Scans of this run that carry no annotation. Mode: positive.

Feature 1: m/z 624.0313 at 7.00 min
{"Mz": [289.9411, 331.9535, 351.9601, 393.9709, 413.9758, 415.9726, 455.9850, 475.9921, 477.9868, 540.0046, 541.0073, 558.0139, 622.0285, 624.0321],
 "int": [1, 2, 1, 3, 2, 2, 3, 3, 4, 13, 1, 4, 100, 2]}

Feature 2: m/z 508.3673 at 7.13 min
{"Mz": [104.1049, 124.9963, 167.0672, 168.0660, 181.0218, 184.0699, 185.0798, 240.0983, 341.2964, 363.3785, 367.3198, 369.2937, 370.2960, 508.3648],
 "int": [73, 67, 30, 19, 43, 100, 22, 23, 32, 18, 26, 19, 20, 79]}

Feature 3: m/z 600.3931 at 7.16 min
{"Mz": [104.1043, 124.9999, 163.1461, 177.1600, 184.0703, 185.0737, 247.2364, 258.1056, 265.2494, 283.2547, 301.1363, 302.1409, 341.3017, 600.3910],
 "int": [20, 8, 7, 7, 100, 9, 13, 10, 7, 12, 30, 10, 12, 14]}

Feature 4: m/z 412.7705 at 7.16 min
{"Mz": [119.0827, 121.0613, 124.9954, 133.0617, 163.0142, 181.0275, 184.0700, 299.1326, 319.1897, 320.1953, 323.2273, 337.2014, 338.2034, 339.2137],
 "int": [14, 21, 25, 32, 24, 16, 22, 14, 76, 15, 14, 100, 40, 25]}

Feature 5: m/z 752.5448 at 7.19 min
{"Mz": [109.0979, 147.0948, 184.0685, 185.0729, 199.1419, 204.0822, 294.3087, 337.1622, 361.2701, 389.2952, 392.2830, 502.3206, 506.3503, 611.5312],
 "int": [24, 14, 100, 13, 17, 20, 16, 17, 59, 17, 43, 14, 16, 15]}

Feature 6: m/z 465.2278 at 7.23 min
{"Mz": [82.0943, 161.0937, 292.2900, 294.3074, 295.3112, 309.1154, 312.3206, 327.2852, 350.0949, 353.1156, 409.1678, 463.2063, 463.2922, 465.2278],
 "int": [3, 6, 5, 16, 9, 3, 4, 4, 3, 4, 13, 4, 9, 100]}

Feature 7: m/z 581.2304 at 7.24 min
{"Mz": [140.0651, 148.1174, 179.1022, 239.0377, 295.1024, 346.1693, 347.1739, 393.0761, 394.0842, 465.2290, 501.3716, 525.1703, 526.1722, 581.2308],
 "int": [12, 15, 18, 15, 15, 28, 13, 81, 24, 22, 18, 49, 18, 100]}

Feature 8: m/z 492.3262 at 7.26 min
{"Mz": [104.1009, 142.0205, 155.0040, 184.0654, 320.3185, 321.3230, 332.1237, 333.1176, 338.3273, 339.3345, 387.1753, 418.2877, 474.3125, 492.3323],
 "int": [11, 12, 11, 16, 100, 26, 11, 16, 30, 13, 12, 29, 12, 17]}

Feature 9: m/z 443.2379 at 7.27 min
{"Mz": [101.0563, 133.0551, 175.0086, 176.0153, 227.0376, 231.0687, 275.0579, 276.0609, 331.1176, 331.1645, 332.1204, 333.1215, 387.1795, 388.1781],
 "int": [4, 3, 72, 5, 6, 19, 20, 4, 100, 4, 19, 8, 29, 7]}

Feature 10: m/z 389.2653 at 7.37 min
{"Mz": [94.9742, 99.0562, 119.0894, 149.0244, 166.9901, 179.0444, 189.0647, 198.9369, 234.9622, 239.0721, 261.9996, 265.9980, 273.0971, 389.2627],
 "int": [11, 12, 11, 21, 11, 12, 10, 13, 10, 10, 10, 10, 10, 100]}

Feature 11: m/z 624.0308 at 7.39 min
{"Mz": [125.9897, 184.0723, 331.9523, 393.9691, 413.9750, 415.9709, 455.9850, 475.9921, 477.9877, 540.0050, 541.0052, 558.0139, 622.0281, 624.0330],
 "int": [1, 4, 2, 3, 3, 2, 2, 3, 6, 13, 2, 4, 100, 3]}

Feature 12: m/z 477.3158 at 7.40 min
{"Mz": [94.9897, 123.0900, 136.0187, 139.0234, 155.0092, 156.0783, 180.1633, 209.0461, 250.2678, 308.3277, 337.2076, 359.2438, 392.7991, 477.3187],
 "int": [9, 9, 9, 13, 12, 9, 9, 9, 10, 16, 11, 10, 9, 100]}

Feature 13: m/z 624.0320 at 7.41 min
{"Mz": [184.0727, 289.9414, 331.9532, 393.9697, 413.9752, 415.9722, 455.9876, 475.9918, 477.9879, 540.0052, 541.0059, 558.0159, 622.0290, 624.0306],
 "int": [5, 1, 2, 4, 2, 2, 3, 3, 6, 13, 2, 4, 100, 3]}

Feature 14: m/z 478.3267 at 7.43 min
{"Mz": [98.9831, 132.0833, 147.1233, 157.1025, 176.9706, 184.0679, 197.9318, 213.0137, 216.1030, 293.0081, 308.3355, 337.1612, 337.2625, 475.2911],
 "int": [72, 81, 100, 82, 73, 100, 88, 94, 67, 73, 71, 81, 69, 86]}

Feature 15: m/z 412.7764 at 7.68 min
{"Mz": [124.9990, 162.9460, 163.0174, 181.0267, 184.0716, 295.1997, 319.1917, 320.1971, 321.2104, 323.2246, 337.2048, 338.2061, 339.2170, 355.2130],
 "int": [15, 9, 27, 11, 19, 9, 65, 20, 11, 11, 100, 13, 25, 12]}

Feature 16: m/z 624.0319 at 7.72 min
{"Mz": [289.9415, 331.9520, 351.9584, 393.9686, 413.9746, 415.9706, 455.9861, 475.9921, 477.9873, 540.0049, 541.0079, 558.0150, 622.0286, 624.0327],
 "int": [1, 2, 1, 3, 2, 2, 2, 3, 7, 12, 2, 4, 100, 2]}

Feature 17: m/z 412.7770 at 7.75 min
{"Mz": [124.9992, 151.0152, 163.0190, 319.1938, 320.1951, 321.2043, 323.2251, 337.2040, 338.2147, 339.2198, 341.2350, 342.2305, 355.2135, 359.2471],
 "int": [27, 15, 24, 100, 19, 11, 18, 58, 24, 24, 20, 12, 17, 11]}

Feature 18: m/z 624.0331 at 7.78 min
{"Mz": [331.9528, 351.9594, 393.9698, 413.9766, 415.9712, 455.9864, 457.9820, 475.9917, 477.9880, 540.0050, 541.0083, 558.0132, 622.0284, 624.0330],
 "int": [2, 1, 3, 2, 2, 2, 1, 3, 5, 12, 2, 4, 100, 3]}

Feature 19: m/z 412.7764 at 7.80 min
{"Mz": [124.9984, 163.0145, 184.0713, 239.1028, 319.1934, 320.1959, 321.2034, 337.2025, 337.2441, 338.2065, 339.2144, 347.2271, 355.2137, 359.2427],
 "int": [15, 21, 26, 14, 82, 24, 17, 100, 21, 32, 37, 17, 19, 16]}

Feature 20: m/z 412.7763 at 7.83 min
{"Mz": [124.9987, 136.9964, 181.0249, 184.0751, 240.0967, 319.1934, 320.2019, 337.2026, 338.2089, 339.2180, 340.2274, 341.2417, 356.2211, 359.2481],
 "int": [25, 12, 14, 22, 18, 88, 15, 100, 20, 19, 12, 20, 12, 14]}

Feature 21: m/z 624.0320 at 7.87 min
{"Mz": [289.9417, 331.9530, 351.9569, 393.9704, 413.9760, 415.9706, 455.9860, 475.9919, 477.9875, 540.0046, 541.0062, 558.0144, 622.0282, 624.0321],
 "int": [2, 2, 2, 3, 2, 2, 3, 3, 6, 12, 2, 4, 100, 3]}

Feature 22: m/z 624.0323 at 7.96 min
{"Mz": [289.9418, 331.9531, 351.9594, 393.9706, 413.9760, 415.9726, 455.9856, 475.9938, 477.9873, 540.0045, 541.0077, 558.0144, 622.0289, 624.0307],
 "int": [1, 2, 1, 4, 2, 2, 3, 3, 5, 13, 2, 4, 100, 3]}

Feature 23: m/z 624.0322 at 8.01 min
{"Mz": [289.9425, 331.9530, 351.9586, 393.9690, 413.9728, 415.9709, 455.9864, 475.9918, 477.9888, 540.0042, 541.0052, 558.0149, 622.0287, 624.0325],
 "int": [1, 1, 2, 3, 2, 2, 3, 3, 5, 11, 2, 4, 100, 2]}

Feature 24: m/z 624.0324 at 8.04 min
{"Mz": [331.9533, 351.9596, 393.9705, 413.9751, 415.9709, 455.9873, 457.9816, 475.9936, 477.9875, 540.0055, 541.0070, 558.0145, 622.0287, 624.0307],
 "int": [2, 1, 4, 3, 2, 3, 2, 5, 6, 13, 3, 5, 100, 3]}

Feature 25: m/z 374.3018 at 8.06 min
{"Mz": [136.9778, 178.0510, 181.0849, 192.1853, 201.1298, 212.9207, 225.2653, 269.2987, 271.9343, 272.8660, 296.9408, 297.9967, 304.0666, 374.3020],
 "int": [9, 10, 10, 10, 8, 10, 11, 8, 8, 8, 8, 10, 10, 100]}

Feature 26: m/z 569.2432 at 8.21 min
{"Mz": [183.0776, 184.0674, 215.0639, 225.1227, 253.1174, 309.1822, 310.1828, 337.2451, 365.2437, 366.2457, 421.3006, 494.2526, 550.3229, 569.2415],
 "int": [14, 18, 15, 24, 21, 61, 19, 24, 100, 44, 19, 13, 17, 16]}

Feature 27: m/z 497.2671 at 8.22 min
{"Mz": [123.0742, 134.0617, 184.0680, 184.1082, 207.0206, 239.1041, 256.8812, 265.1309, 303.2326, 350.7297, 386.3138, 441.2036, 442.2015, 497.2664],
 "int": [9, 7, 13, 7, 6, 7, 8, 7, 7, 6, 6, 37, 15, 100]}

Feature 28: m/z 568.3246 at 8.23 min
{"Mz": [184.0681, 215.0637, 225.1215, 253.1160, 281.1835, 309.1769, 310.1828, 337.2450, 365.2383, 366.2436, 421.3009, 438.1892, 494.2534, 495.2532],
 "int": [11, 10, 12, 14, 14, 49, 14, 9, 100, 37, 18, 10, 15, 10]}

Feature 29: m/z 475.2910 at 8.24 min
{"Mz": [147.1122, 175.0145, 251.0437, 252.0464, 253.0502, 269.0577, 307.1054, 308.1079, 325.1066, 363.1669, 363.2182, 364.1708, 365.1693, 419.2307],
 "int": [3, 2, 100, 19, 3, 2, 94, 21, 3, 77, 4, 19, 4, 5]}

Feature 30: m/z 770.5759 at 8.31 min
{"Mz": [146.9804, 163.1447, 184.0726, 185.0805, 201.1638, 203.1775, 267.2675, 342.3044, 506.3607, 627.5318, 628.5313, 629.5461, 630.5503, 631.5531],
 "int": [7, 4, 100, 4, 4, 6, 7, 5, 5, 14, 6, 23, 16, 4]}

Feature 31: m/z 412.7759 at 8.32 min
{"Mz": [119.0165, 124.9993, 163.0141, 181.0257, 184.0728, 240.9879, 319.1943, 320.2005, 323.2248, 337.2044, 339.2208, 340.2204, 341.2406, 355.2014],
 "int": [10, 10, 46, 19, 10, 10, 100, 23, 21, 92, 14, 10, 16, 13]}

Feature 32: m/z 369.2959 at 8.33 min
{"Mz": [144.9662, 145.1266, 151.8577, 157.0254, 157.1226, 161.1323, 165.1715, 172.9936, 185.0684, 257.1480, 288.9868, 307.9894, 351.9855, 369.2956],
 "int": [12, 10, 10, 11, 12, 9, 11, 9, 11, 10, 11, 10, 10, 100]}

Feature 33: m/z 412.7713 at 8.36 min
{"Mz": [133.0638, 163.0140, 184.0696, 229.1492, 319.1901, 320.1910, 323.2124, 337.2003, 338.2005, 339.2155, 341.2362, 355.2235, 359.2430, 376.3155],
 "int": [10, 12, 14, 10, 100, 19, 8, 56, 18, 11, 11, 8, 9, 10]}

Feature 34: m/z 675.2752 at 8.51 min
{"Mz": [137.0981, 184.0711, 184.9916, 289.0965, 311.0265, 313.2715, 409.1747, 410.1780, 439.2169, 471.1234, 472.1291, 505.9420, 655.3029, 675.2755],
 "int": [2, 26, 2, 3, 2, 5, 7, 3, 2, 4, 2, 2, 2, 100]}

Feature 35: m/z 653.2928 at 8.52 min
{"Mz": [181.0232, 184.0737, 187.0137, 229.0606, 313.1171, 337.3069, 338.3061, 369.1805, 370.1798, 541.1795, 597.2322, 598.2377, 599.2385, 653.2940],
 "int": [45, 46, 18, 28, 35, 61, 28, 54, 25, 37, 100, 26, 17, 99]}

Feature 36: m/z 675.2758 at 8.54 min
{"Mz": [165.0888, 184.0718, 219.1191, 283.1854, 333.1664, 341.2986, 409.1706, 410.1752, 471.1341, 472.1217, 491.4006, 603.5455, 673.2548, 675.2756],
 "int": [3, 26, 3, 3, 3, 4, 9, 3, 9, 4, 3, 3, 4, 100]}

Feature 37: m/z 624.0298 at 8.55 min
{"Mz": [289.9410, 331.9508, 351.9571, 393.9673, 413.9718, 415.9699, 455.9835, 475.9893, 477.9855, 540.0016, 541.0032, 558.0115, 622.0251, 624.0284],
 "int": [1, 2, 1, 3, 2, 3, 3, 3, 5, 12, 2, 5, 100, 3]}

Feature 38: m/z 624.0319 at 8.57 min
{"Mz": [289.9412, 331.9523, 351.9577, 393.9690, 413.9747, 415.9711, 455.9866, 475.9923, 477.9879, 540.0050, 541.0066, 558.0137, 622.0287, 624.0322],
 "int": [1, 1, 2, 3, 3, 2, 3, 3, 6, 12, 1, 4, 100, 2]}

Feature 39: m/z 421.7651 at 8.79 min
{"Mz": [124.9983, 163.0146, 165.0176, 169.0151, 170.9952, 174.9874, 184.0713, 185.0107, 186.9881, 187.0088, 189.0043, 199.0000, 334.1674, 335.1655],
 "int": [33, 81, 32, 32, 46, 31, 100, 34, 38, 39, 48, 32, 70, 31]}

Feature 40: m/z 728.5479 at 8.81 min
{"Mz": [138.0511, 165.1583, 184.0686, 264.2661, 334.1580, 337.2690, 338.2723, 339.2823, 340.2828, 365.3003, 506.3564, 547.4024, 548.3986, 587.5392],
 "int": [16, 18, 100, 14, 15, 100, 27, 59, 17, 22, 25, 19, 17, 18]}

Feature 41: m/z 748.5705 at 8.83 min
{"Mz": [184.0695, 185.0730, 186.0735, 203.1772, 204.0847, 307.2886, 339.2821, 361.2678, 392.2853, 577.5043, 603.5240, 604.5248, 605.5344, 748.5701],
 "int": [100, 11, 4, 4, 4, 4, 4, 19, 4, 4, 3, 6, 6, 4]}

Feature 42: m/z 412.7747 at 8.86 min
{"Mz": [124.9984, 163.0156, 166.0607, 181.0334, 184.0714, 319.1920, 320.1953, 321.2048, 337.2021, 339.2221, 341.2313, 355.2090, 359.2404, 369.2125],
 "int": [16, 23, 17, 10, 12, 100, 17, 10, 87, 11, 11, 12, 14, 12]}

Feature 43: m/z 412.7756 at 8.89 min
{"Mz": [125.0005, 163.0150, 184.0706, 212.9934, 311.2877, 319.1935, 320.1955, 321.2009, 323.2200, 337.2056, 338.2030, 339.2240, 355.2211, 359.2488],
 "int": [14, 32, 11, 9, 10, 61, 21, 24, 15, 100, 16, 8, 23, 8]}

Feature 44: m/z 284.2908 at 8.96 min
{"Mz": [102.9307, 109.0967, 115.9588, 149.1276, 156.9841, 161.0939, 168.0823, 170.1036, 174.8573, 177.1543, 181.0996, 194.8686, 216.8906, 284.2910],
 "int": [13, 11, 11, 11, 12, 12, 12, 11, 15, 18, 12, 12, 11, 100]}

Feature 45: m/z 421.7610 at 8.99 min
{"Mz": [124.9979, 163.0111, 166.0594, 170.9943, 172.9881, 184.0704, 184.9828, 185.0080, 187.0039, 189.0056, 198.9994, 199.0238, 334.1642, 335.1680],
 "int": [64, 100, 23, 22, 22, 81, 23, 41, 48, 23, 36, 23, 36, 22]}

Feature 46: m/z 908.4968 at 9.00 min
{"Mz": [156.0094, 184.0731, 283.0151, 305.9778, 306.9789, 309.1314, 337.2697, 338.2730, 346.0150, 604.5237, 627.5243, 628.5266, 749.4922, 908.4933],
 "int": [11, 23, 49, 100, 18, 12, 30, 13, 13, 17, 25, 15, 11, 26]}

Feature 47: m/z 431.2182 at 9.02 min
{"Mz": [102.0923, 126.0027, 153.0086, 157.0998, 163.0147, 177.0182, 181.0535, 184.0737, 185.0737, 201.1299, 269.0869, 285.1371, 389.2851, 431.2189],
 "int": [16, 16, 15, 15, 18, 15, 24, 36, 18, 16, 15, 18, 15, 100]}

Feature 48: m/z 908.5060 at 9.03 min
{"Mz": [184.0700, 283.0183, 305.9798, 306.9835, 337.2744, 338.2725, 443.2420, 504.3386, 506.3551, 627.5120, 629.5449, 649.5073, 906.4940, 908.5046],
 "int": [32, 30, 100, 23, 47, 12, 15, 12, 12, 12, 29, 19, 13, 33]}

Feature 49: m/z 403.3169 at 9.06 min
{"Mz": [98.9613, 102.9557, 115.9639, 117.9583, 157.8458, 167.9239, 216.8721, 219.9862, 228.9770, 231.0759, 247.9328, 311.9507, 356.1781, 403.3169],
 "int": [16, 9, 13, 27, 9, 9, 10, 8, 10, 10, 10, 8, 14, 100]}

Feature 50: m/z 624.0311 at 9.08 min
{"Mz": [331.9530, 351.9594, 393.9706, 413.9757, 415.9710, 455.9859, 475.9923, 477.9872, 540.0052, 541.0077, 558.0146, 622.0292, 624.0314],
 "int": [1, 1, 3, 2, 2, 3, 3, 5, 14, 2, 4, 100, 2]}

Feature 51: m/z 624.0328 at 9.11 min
{"Mz": [289.9421, 331.9529, 351.9595, 393.9686, 413.9744, 415.9709, 455.9860, 475.9924, 477.9869, 540.0048, 541.0076, 558.0142, 622.0283, 624.0312],
 "int": [1, 3, 1, 4, 2, 2, 3, 3, 5, 13, 2, 4, 100, 3]}

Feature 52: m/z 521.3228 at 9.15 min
{"Mz": [135.0768, 159.1396, 169.1290, 184.0707, 233.1862, 241.9452, 258.1114, 311.1403, 351.2397, 368.3870, 413.1399, 452.3087, 467.2217, 521.3215],
 "int": [8, 8, 9, 37, 9, 8, 8, 8, 9, 9, 12, 8, 10, 100]}

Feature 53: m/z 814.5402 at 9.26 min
{"Mz": [146.9783, 184.0693, 185.0728, 502.3212, 506.3501, 603.5212, 627.5131, 628.5236, 629.5328, 630.5374, 810.5767, 811.5858, 812.5221, 812.5872],
 "int": [10, 100, 13, 8, 7, 5, 5, 7, 26, 12, 6, 6, 4, 5]}

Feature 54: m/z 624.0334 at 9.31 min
{"Mz": [331.9526, 351.9611, 393.9694, 413.9744, 415.9727, 455.9860, 457.9845, 475.9930, 477.9880, 540.0045, 541.0082, 558.0155, 622.0288, 624.0345],
 "int": [2, 1, 4, 2, 2, 4, 1, 4, 6, 13, 2, 5, 100, 3]}

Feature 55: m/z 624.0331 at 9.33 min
{"Mz": [329.9576, 331.9533, 393.9692, 413.9743, 415.9719, 455.9865, 457.9820, 475.9930, 477.9886, 540.0060, 541.0059, 558.0156, 622.0292, 624.0303],
 "int": [1, 3, 3, 3, 3, 3, 1, 3, 6, 14, 2, 4, 100, 3]}

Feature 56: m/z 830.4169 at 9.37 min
{"Mz": [146.9829, 161.0966, 184.0735, 185.0797, 217.1563, 219.0732, 502.3385, 506.3582, 627.5208, 649.5126, 650.5198, 773.5090, 774.5106, 830.4159],
 "int": [14, 17, 100, 14, 17, 15, 16, 21, 19, 32, 15, 17, 33, 78]}

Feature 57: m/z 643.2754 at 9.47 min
{"Mz": [151.1053, 184.0643, 258.0158, 300.2794, 313.0854, 313.2085, 386.2227, 391.1487, 443.2129, 511.3480, 623.2910, 631.9014, 641.2712, 643.2747],
 "int": [9, 10, 8, 9, 8, 9, 8, 12, 8, 11, 10, 8, 9, 100]}

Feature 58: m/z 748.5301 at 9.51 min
{"Mz": [109.0917, 138.0457, 184.0603, 185.0641, 204.0751, 264.2450, 307.2701, 361.2481, 392.2631, 577.4811, 578.4750, 603.4893, 604.4984, 748.5362],
 "int": [3, 6, 100, 11, 5, 4, 3, 11, 5, 8, 3, 3, 5, 7]}

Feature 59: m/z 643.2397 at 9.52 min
{"Mz": [133.0776, 207.0200, 246.0929, 257.1371, 270.2635, 375.1410, 391.1281, 427.1629, 458.6701, 512.9662, 568.2169, 623.2684, 641.6472, 643.2399],
 "int": [2, 2, 2, 2, 2, 4, 3, 2, 2, 2, 2, 4, 2, 100]}

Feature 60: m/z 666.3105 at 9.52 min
{"Mz": [199.0166, 364.0521, 383.0789, 412.7398, 433.1177, 434.1206, 546.9326, 565.1954, 579.3343, 621.2577, 621.9819, 622.2623, 622.9755, 623.2618],
 "int": [5, 5, 5, 5, 12, 10, 5, 5, 5, 100, 15, 35, 7, 7]}

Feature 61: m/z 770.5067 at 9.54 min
{"Mz": [124.9920, 146.9704, 169.1932, 184.0578, 185.0630, 194.9837, 482.2820, 627.4803, 628.4915, 629.4958, 630.5005, 631.5051, 711.4365, 770.4999],
 "int": [5, 9, 4, 100, 9, 8, 5, 5, 5, 35, 16, 7, 5, 5]}

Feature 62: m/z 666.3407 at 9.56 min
{"Mz": [184.0673, 226.1322, 235.0695, 264.2589, 282.2708, 287.1138, 300.2789, 355.2392, 502.3023, 523.2132, 565.2255, 621.2838, 622.0025, 622.2846],
 "int": [27, 10, 11, 24, 15, 13, 10, 11, 12, 12, 20, 100, 49, 24]}

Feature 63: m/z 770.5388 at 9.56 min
{"Mz": [111.1105, 127.1453, 151.1523, 184.0655, 194.9965, 278.2643, 341.2922, 342.3006, 627.5075, 628.5110, 629.5240, 630.5272, 631.5298, 770.5358],
 "int": [5, 6, 4, 100, 7, 4, 8, 4, 15, 4, 23, 12, 6, 9]}

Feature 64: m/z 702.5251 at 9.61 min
{"Mz": [121.0981, 184.0703, 279.2619, 313.2674, 325.8721, 339.2818, 340.2859, 341.2858, 364.2520, 441.2239, 561.4983, 562.5226, 563.5239, 659.2676],
 "int": [20, 100, 25, 51, 16, 97, 37, 19, 23, 16, 16, 18, 41, 60]}

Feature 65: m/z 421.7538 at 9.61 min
{"Mz": [102.0891, 124.9960, 158.9706, 163.0094, 164.9906, 170.9903, 181.0232, 181.0457, 184.0681, 185.0038, 198.9973, 225.0338, 334.1592, 352.1740],
 "int": [33, 36, 40, 84, 31, 56, 42, 36, 100, 80, 35, 47, 57, 33]}

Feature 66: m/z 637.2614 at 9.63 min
{"Mz": [147.1049, 337.0009, 338.0044, 339.0030, 393.0601, 394.0622, 469.0902, 470.0935, 525.1439, 526.1461, 581.2030, 582.2070, 583.2109, 637.2622],
 "int": [10, 39, 9, 5, 40, 8, 12, 5, 43, 11, 100, 33, 8, 27]}

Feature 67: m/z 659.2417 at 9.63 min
{"Mz": [126.0460, 184.0607, 204.9861, 241.1792, 264.2432, 341.2842, 356.9102, 404.1535, 473.4685, 582.2058, 583.2137, 621.2735, 639.2625, 659.2416],
 "int": [3, 4, 2, 3, 3, 3, 3, 3, 2, 4, 3, 2, 3, 100]}

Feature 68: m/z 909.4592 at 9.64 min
{"Mz": [184.0611, 282.9997, 283.9998, 305.9599, 306.9604, 337.2505, 338.2571, 453.0963, 473.2296, 603.5038, 629.5021, 637.2698, 659.2427, 909.4604],
 "int": [14, 54, 12, 100, 19, 50, 18, 9, 17, 11, 23, 9, 13, 23]}

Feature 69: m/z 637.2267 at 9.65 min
{"Mz": [147.0985, 239.0173, 295.0718, 336.9822, 337.9851, 393.0374, 394.0411, 469.0578, 525.1145, 526.1170, 581.1710, 582.1724, 583.1750, 637.2262],
 "int": [9, 6, 3, 40, 5, 37, 7, 7, 37, 14, 100, 34, 7, 31]}

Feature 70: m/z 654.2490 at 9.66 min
{"Mz": [147.0989, 239.0194, 336.9805, 393.0370, 394.0396, 469.0580, 525.1133, 526.1177, 581.1700, 582.1726, 583.1769, 637.2252, 638.2291, 639.2302],
 "int": [4, 3, 14, 22, 5, 4, 27, 8, 100, 32, 7, 62, 26, 4]}

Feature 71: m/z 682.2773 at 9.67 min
{"Mz": [336.9816, 393.0374, 394.0395, 395.0396, 525.1137, 526.1167, 527.1180, 581.1699, 582.1724, 583.1752, 584.1757, 637.2243, 638.2275, 639.2305],
 "int": [19, 33, 11, 8, 10, 23, 12, 54, 100, 31, 8, 32, 65, 23]}

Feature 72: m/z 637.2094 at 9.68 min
{"Mz": [147.0939, 239.0105, 295.0642, 336.9720, 337.9750, 393.0259, 394.0286, 469.0446, 525.0990, 526.1023, 581.1539, 582.1559, 583.1587, 637.2073],
 "int": [7, 5, 2, 41, 4, 41, 5, 7, 37, 9, 100, 28, 6, 29]}

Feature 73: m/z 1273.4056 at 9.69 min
{"Mz": [393.0245, 525.0998, 581.1520, 582.1541, 583.1577, 637.2064, 638.2089, 639.2109, 640.2146],
 "int": [2, 4, 32, 10, 3, 100, 31, 7, 2]}

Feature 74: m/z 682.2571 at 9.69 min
{"Mz": [147.0921, 336.9712, 393.0257, 394.0296, 525.0997, 526.1034, 527.1069, 581.1512, 582.1542, 583.1565, 637.2068, 638.2079, 639.2116, 640.2140],
 "int": [8, 16, 25, 10, 17, 28, 12, 43, 100, 47, 28, 67, 25, 7]}

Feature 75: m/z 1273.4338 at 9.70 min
{"Mz": [393.0345, 525.1107, 526.1129, 581.1644, 582.1676, 583.1709, 637.2202, 638.2239, 639.2237, 640.2260],
 "int": [2, 4, 1, 41, 15, 3, 100, 38, 7, 1]}

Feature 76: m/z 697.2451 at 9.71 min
{"Mz": [147.0964, 184.0480, 336.9796, 393.0327, 394.0399, 525.1096, 526.1171, 581.1644, 582.1671, 583.1682, 637.2192, 638.2214, 659.1987, 660.2007],
 "int": [2, 3, 3, 6, 1, 4, 2, 25, 8, 2, 15, 7, 100, 21]}

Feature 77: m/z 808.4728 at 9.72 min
{"Mz": [124.9833, 146.9614, 184.0480, 185.0516, 524.3061, 603.4528, 604.4565, 605.4590, 625.4316, 626.4326, 627.4422, 749.4059, 750.4098, 808.4746],
 "int": [3, 35, 100, 4, 2, 8, 4, 3, 20, 10, 3, 17, 9, 28]}

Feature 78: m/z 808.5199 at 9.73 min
{"Mz": [146.9700, 184.0587, 185.0621, 263.2166, 465.2025, 603.4879, 604.4901, 625.4688, 626.4731, 627.4763, 749.4515, 750.4532, 751.4559, 808.5200],
 "int": [79, 100, 6, 4, 5, 20, 9, 44, 24, 7, 47, 21, 7, 57]}

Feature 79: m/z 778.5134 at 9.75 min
{"Mz": [140.0577, 146.9679, 184.0583, 185.0614, 385.2409, 387.2562, 388.2591, 392.2549, 577.4705, 591.4918, 592.4891, 597.4426, 599.4540, 723.4415],
 "int": [17, 25, 100, 15, 13, 32, 18, 15, 16, 19, 17, 15, 16, 13]}

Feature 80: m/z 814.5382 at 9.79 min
{"Mz": [124.9960, 146.9758, 184.0684, 185.0705, 341.2961, 502.3135, 506.3477, 507.3462, 627.5119, 629.5320, 630.5384, 631.5380, 811.5765, 812.5911],
 "int": [4, 4, 100, 14, 3, 13, 5, 3, 7, 14, 9, 3, 4, 6]}

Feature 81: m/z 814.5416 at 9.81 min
{"Mz": [124.9964, 146.9784, 184.0694, 185.0724, 186.0737, 341.2997, 502.3159, 506.3503, 627.5142, 628.5110, 629.5341, 630.5403, 810.5721, 812.5909],
 "int": [4, 3, 100, 11, 2, 3, 8, 7, 4, 3, 17, 4, 3, 6]}

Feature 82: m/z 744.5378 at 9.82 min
{"Mz": [126.0523, 138.0520, 168.0620, 184.0697, 186.0730, 204.0832, 264.2630, 265.2689, 310.2693, 339.2861, 603.5215, 604.5223, 605.5202, 616.5882],
 "int": [7, 15, 9, 100, 11, 14, 20, 10, 8, 8, 64, 29, 9, 15]}

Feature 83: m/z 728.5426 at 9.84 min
{"Mz": [184.0696, 264.2593, 305.2821, 307.2923, 308.2959, 337.2676, 337.3165, 338.2719, 339.2837, 340.2850, 392.2812, 587.5314, 591.5187, 726.5305],
 "int": [21, 9, 10, 17, 10, 100, 12, 25, 23, 13, 18, 19, 9, 11]}

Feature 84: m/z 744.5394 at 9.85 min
{"Mz": [109.0986, 138.0521, 168.0631, 184.0700, 185.0741, 186.0716, 204.0816, 263.2281, 264.2651, 267.2632, 282.2752, 603.5201, 604.5261, 605.5330],
 "int": [14, 21, 9, 100, 8, 7, 15, 8, 19, 10, 10, 54, 19, 13]}

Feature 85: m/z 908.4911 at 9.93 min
{"Mz": [184.0685, 262.7617, 283.0160, 305.9732, 306.9723, 307.9797, 337.2649, 338.2688, 603.5160, 604.5283, 629.5548, 630.5325, 786.5704, 908.4907],
 "int": [16, 8, 33, 100, 28, 11, 30, 16, 11, 16, 13, 10, 9, 53]}

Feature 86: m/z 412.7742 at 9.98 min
{"Mz": [106.9883, 113.9737, 154.9398, 201.0982, 204.0007, 213.1290, 262.8682, 286.0262, 319.1969, 320.1972, 323.2263, 337.2014, 338.2083, 341.2340],
 "int": [19, 14, 27, 13, 14, 19, 16, 14, 72, 17, 20, 100, 27, 17]}

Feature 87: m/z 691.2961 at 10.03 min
{"Mz": [126.0516, 138.1339, 184.0693, 185.0702, 201.9924, 223.1191, 264.2638, 297.0072, 327.2885, 334.1822, 441.4759, 495.5667, 615.2611, 691.2988],
 "int": [9, 8, 29, 9, 8, 9, 8, 9, 9, 9, 9, 10, 12, 100]}

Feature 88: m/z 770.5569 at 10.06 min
{"Mz": [124.9940, 146.9779, 184.0697, 194.9989, 341.2981, 342.3039, 390.2940, 395.3067, 578.5132, 599.4850, 627.5233, 628.5295, 629.5375, 630.5418],
 "int": [4, 6, 100, 5, 9, 4, 6, 5, 4, 4, 8, 7, 22, 14]}

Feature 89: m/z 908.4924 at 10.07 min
{"Mz": [109.0918, 184.0703, 283.0130, 303.9787, 305.9752, 306.9762, 337.2643, 338.2758, 424.2086, 506.3577, 627.5378, 748.4922, 786.6034, 908.4865],
 "int": [9, 30, 42, 14, 100, 21, 55, 27, 10, 11, 11, 13, 12, 42]}

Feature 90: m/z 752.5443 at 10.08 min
{"Mz": [107.0845, 135.1119, 149.1274, 184.0701, 185.0721, 203.1765, 294.3087, 307.2916, 361.2674, 362.2703, 389.2982, 392.2855, 577.5078, 613.5449],
 "int": [10, 14, 10, 100, 15, 29, 12, 12, 61, 19, 12, 26, 12, 19]}

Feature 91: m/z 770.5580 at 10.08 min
{"Mz": [107.0813, 109.0984, 146.9767, 184.0700, 185.0711, 341.3008, 351.0189, 565.4984, 627.5134, 628.5326, 629.5401, 630.5429, 756.5443, 770.5623],
 "int": [4, 4, 8, 100, 5, 10, 4, 4, 5, 4, 18, 10, 5, 4]}

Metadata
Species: Homo sapiens
MS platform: maXis
Preparation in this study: 2013 protocol into aqueous and organic fractions; UPLC-QTOF MS on a maXis instrument.
Material: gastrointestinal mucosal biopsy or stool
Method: organic extract, maXis
Title: Human dataset
